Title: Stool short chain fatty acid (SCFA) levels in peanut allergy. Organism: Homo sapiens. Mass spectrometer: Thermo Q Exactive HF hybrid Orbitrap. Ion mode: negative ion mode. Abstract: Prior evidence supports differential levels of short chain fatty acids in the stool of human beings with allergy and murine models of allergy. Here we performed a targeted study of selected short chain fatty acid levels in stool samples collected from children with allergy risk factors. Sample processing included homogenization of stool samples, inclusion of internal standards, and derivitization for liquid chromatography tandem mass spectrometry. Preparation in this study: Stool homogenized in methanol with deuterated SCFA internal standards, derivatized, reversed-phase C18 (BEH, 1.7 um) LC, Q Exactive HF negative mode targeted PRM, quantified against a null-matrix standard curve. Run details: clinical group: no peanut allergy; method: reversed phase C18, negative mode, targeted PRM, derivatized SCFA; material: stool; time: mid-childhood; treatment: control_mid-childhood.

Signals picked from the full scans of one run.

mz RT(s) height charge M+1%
177.0398 266 6.2e3 - -
154.0501 266 5.9e3 - -
214.8919 266 5.7e3 - -
172.9290 266 8.7e3 - -
242.8873 266 7.5e3 - -
405.8767 266 6.1e3 - -
266.8729 266 5.8e3 - -
350.1473 266 9.2e3 - -
344.8221 266 8.2e3 - -
266.9102 266 8.0e3 - -
358.8103 266 7.5e3 - -
231.8847 266 6.2e3 - -
426.8072 266 5.4e3 - -
156.9150 267 8.6e3 - -
248.8911 267 4.8e3 - -
235.8631 267 1.8e4 - -
256.9207 267 5.6e3 - -
423.8498 267 5.4e3 - -
165.0185 267 1.6e4 - -
180.9297 267 6.8e3 - -
170.8325 267 6.2e3 - -
255.9184 267 6.1e3 - -
307.8751 267 5.9e3 - -
216.9664 267 5.2e3 - -
237.8975 267 1.1e4 - -
166.9426 267 7.6e3 - -
157.0862 267 7.3e3 - -
194.9882 267 6.6e3 - -
308.0502 267 6.3e3 - -
482.8118 267 5.7e3 - -
178.8147 267 5.2e3 - -
235.9906 268 2.0e4 - -
207.9840 268 1.1e4 - -
209.9291 268 5.8e3 - -
309.9013 268 5.7e3 - -
249.0303 268 5.0e3 - -
181.9313 268 6.3e3 - -
353.8563 268 1.1e4 - -
184.0225 268 6.4e3 - -
311.8337 268 5.8e3 - -
342.8434 268 5.6e3 - -
228.9939 268 5.2e3 - -
188.9070 268 1.7e4 - -
186.8875 268 8.3e3 - -
190.9041 268 7.1e3 - -
255.8818 268 5.9e3 - -
153.0297 268 5.3e3 - -
170.0816 268 5.0e3 - -
323.8692 269 1.0e4 - -
276.9223 269 9.0e3 - -
369.9220 269 8.5e3 - -
159.0848 269 7.7e3 - -
237.8879 269 6.3e3 - -
152.0457 269 5.8e3 - -
401.8857 269 1.6e4 - -
223.9179 269 9.6e3 - -
272.0366 269 8.5e3 - -
202.9180 269 7.8e3 - -
316.8490 269 7.4e3 - -
393.8499 269 7.2e3 - -
368.8900 269 6.7e3 - -
383.8517 269 6.2e3 - -
311.9347 269 6.1e3 - -
248.8909 269 5.6e3 - -
185.0426 269 1.6e4 - -
320.9039 269 1.4e4 - -
226.9003 269 9.4e3 - -
228.9826 269 9.1e3 - -
286.9700 269 7.3e3 - -
228.9601 269 5.8e3 - -
222.9060 269 5.6e3 - -
236.9549 269 4.9e3 - -
325.8674 270 6.8e3 - -
179.0343 270 5.4e3 - -
340.8597 270 5.4e3 - -
200.1288 270 6.6e3 - -
276.9865 270 6.0e3 - -
336.8910 270 5.6e3 - -
310.0684 270 5.1e3 - -
325.9067 270 4.6e3 - -
353.8568 270 1.0e4 - -
180.9230 270 6.9e3 - -
171.8310 270 6.5e3 - -
170.8325 270 6.3e3 - -
373.9057 270 5.6e3 - -
347.9424 270 5.2e3 - -
289.0240 271 1.9e4 - -
207.9840 271 9.6e3 - -
360.0511 271 5.1e3 - -
223.9021 271 1.5e4 - -
247.9625 271 6.2e3 - -
185.9155 271 6.1e3 - -
154.0501 271 6.1e3 - -
354.8582 271 5.2e3 - -
354.8356 271 5.2e3 - -
168.9886 271 5.2e3 - -
303.9321 271 5.2e3 - -
225.0075 271 9.8e3 - -
152.0457 271 4.9e3 - -
354.8963 271 8.2e3 - -
